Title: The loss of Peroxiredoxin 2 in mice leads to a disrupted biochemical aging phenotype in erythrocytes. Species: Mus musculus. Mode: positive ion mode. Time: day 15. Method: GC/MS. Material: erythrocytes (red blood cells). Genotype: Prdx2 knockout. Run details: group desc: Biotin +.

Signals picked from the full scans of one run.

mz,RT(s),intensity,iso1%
340.3,977,9.4e4,-
203.2,977,6.1e4,-
145.4,977,7.6e4,-
117.1,977,5.7e4,-
72.4,978,1.5e5,-
251.1,978,7.1e4,-
163.1,978,8.2e4,-
205.0,979,1.7e5,-
77.2,979,7.9e4,-
326.1,979,7.5e4,-
97.0,979,8.6e4,-
293.1,979,6.8e4,26
89.0,979,6.0e4,-
205.4,979,1.7e5,-
268.0,979,6.6e4,-
96.5,980,1.3e5,-
195.2,980,5.8e4,-
269.2,980,6.0e4,-
429.3,980,1.1e5,-
163.0,980,6.7e4,-
343.1,981,1.1e5,-
116.9,981,6.8e4,-
253.1,981,5.8e4,-
132.4,981,8.8e4,-
430.9,981,8.5e4,-
119.1,981,7.4e4,-
295.2,981,6.3e4,-
401.1,981,6.1e4,42
192.6,982,1.1e5,-
324.5,982,7.3e4,-
128.9,982,2.1e5,17
280.0,982,1.2e5,-
190.4,982,7.1e4,-
67.2,982,6.4e4,-
129.3,982,1.8e5,-
128.4,982,1.2e5,-
95.1,982,1.0e5,-
67.0,982,7.7e4,-
127.3,982,6.7e4,-
102.9,982,6.4e4,-
